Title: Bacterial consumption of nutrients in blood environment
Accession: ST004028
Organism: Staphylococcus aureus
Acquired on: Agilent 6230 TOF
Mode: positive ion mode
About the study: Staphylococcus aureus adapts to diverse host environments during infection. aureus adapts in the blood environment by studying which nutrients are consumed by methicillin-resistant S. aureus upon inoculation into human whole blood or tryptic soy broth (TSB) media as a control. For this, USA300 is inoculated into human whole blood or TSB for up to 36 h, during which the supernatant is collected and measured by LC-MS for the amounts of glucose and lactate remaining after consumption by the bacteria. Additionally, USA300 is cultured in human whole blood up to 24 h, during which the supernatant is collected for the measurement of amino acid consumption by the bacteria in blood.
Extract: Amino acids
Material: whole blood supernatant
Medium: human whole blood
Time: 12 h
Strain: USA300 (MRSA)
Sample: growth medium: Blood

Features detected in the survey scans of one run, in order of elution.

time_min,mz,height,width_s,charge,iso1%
18.31,104.105,1.4e4,29,-,-
18.31,337.057,9.2e3,15,-,-
18.33,234.114,1.2e4,8,-,-
18.33,235.103,1.2e4,15,-,-
18.33,212.104,7.9e3,20,-,-
18.34,273.081,8.9e3,13,-,-
18.34,224.106,7.1e3,11,-,-
18.36,112.555,1.1e4,9,-,-
18.38,200.053,1.2e4,19,-,-
18.38,159.075,6.7e3,8,-,-
18.41,192.078,9.5e3,12,-,-
18.43,149.580,1.1e4,129,-,-
18.43,352.956,7.6e3,83,-,-
18.44,285.112,1.3e4,31,-,-
18.46,249.103,1.7e4,59,-,-
18.48,113.047,8.1e3,65,-,-
18.48,276.091,8.1e3,8,-,-
18.49,278.207,1.8e4,25,-,-
18.49,315.026,8.7e3,17,-,-
18.49,323.171,6.8e3,22,-,-
18.51,262.092,1.2e4,5,-,-
18.51,279.104,1.1e4,16,-,-
18.51,199.126,9.0e3,88,-,-
18.51,216.086,8.0e3,7,-,-
18.51,224.109,6.8e3,6,-,-
18.53,159.006,1.6e4,34,-,-
18.53,277.103,1.0e4,52,-,-
18.54,171.090,1.7e4,51,-,-
18.54,189.068,6.6e3,16,-,-
18.56,231.106,3.1e4,9,-,-
18.56,172.088,1.0e4,144,-,-
18.56,218.149,6.4e3,19,-,-
18.58,74.527,1.1e4,116,-,-
18.58,273.076,9.4e3,8,-,-
18.58,280.158,9.4e3,18,-,-
18.59,232.106,1.3e4,18,-,-
18.59,307.121,1.1e4,7,-,-
18.59,309.137,1.1e4,85,-,-
18.59,154.072,7.0e3,58,-,-
18.61,147.001,7.0e3,60,-,-
18.63,127.031,3.3e4,11,-,-
18.64,210.106,2.4e4,13,-,-
18.64,281.131,1.0e4,32,-,-
18.64,219.054,7.8e3,11,-,-
18.66,278.209,1.9e4,9,-,-
18.66,248.084,1.3e4,29,-,-
18.66,307.125,1.2e4,9,-,-
18.68,249.104,1.7e4,7,-,-
18.68,268.125,9.2e3,86,-,-
18.68,302.972,8.2e3,138,-,-
18.68,209.184,7.5e3,35,-,-
18.68,189.061,6.8e3,10,-,-
18.69,203.062,1.8e4,340,-,-
18.69,213.108,1.6e4,35,-,-
18.69,170.074,1.1e4,8,-,-
18.69,315.031,9.8e3,4,-,-
18.69,313.999,9.6e3,25,-,-
18.69,236.119,9.6e3,21,-,-
18.69,147.003,6.6e3,8,-,-
18.71,232.103,1.4e4,8,-,-
18.71,273.083,9.5e3,12,-,-
18.71,266.106,7.6e3,19,-,-
18.73,205.055,1.3e4,13,-,-
18.73,272.099,9.5e3,28,-,-
18.73,297.143,8.6e3,11,-,-
18.73,104.061,7.2e3,9,-,-
18.74,112.551,1.0e4,8,-,-
18.74,337.057,1.0e4,25,-,-
18.74,291.098,1.0e4,9,-,-
18.76,234.112,1.2e4,89,-,-
18.76,142.071,9.7e3,35,-,-
18.76,219.130,7.6e3,14,-,-
18.78,276.091,7.9e3,9,-,-
18.78,329.158,7.7e3,76,-,-
18.79,233.075,1.5e4,121,-,-
18.79,170.078,1.3e4,98,-,-
18.79,192.080,1.0e4,19,-,-
18.79,313.160,8.9e3,49,-,-
18.81,188.060,1.6e4,107,-,-
18.81,224.103,7.0e3,10,-,-
18.83,327.076,1.2e4,261,-,-
18.83,272.103,9.3e3,18,-,-
18.83,328.969,7.6e3,226,-,-
18.84,144.119,1.7e4,195,-,-
18.84,287.093,1.4e4,193,-,-
18.84,246.122,1.3e4,223,-,-
18.84,281.133,9.7e3,9,-,-
18.86,115.080,1.3e4,41,-,-
18.86,279.108,1.2e4,6,-,-
18.86,158.007,7.7e3,11,-,-
18.86,323.163,6.6e3,7,-,-
18.88,104.100,1.4e4,8,-,-
18.88,302.129,8.6e3,192,-,-
18.88,235.164,6.8e3,7,-,-
18.89,266.110,6.9e3,8,-,-
18.91,278.145,8.2e3,8,-,-
18.93,305.113,1.0e4,5,-,-
18.94,76.037,1.7e4,92,-,-
18.94,276.087,8.1e3,5,-,-
18.96,235.106,1.2e4,13,-,-
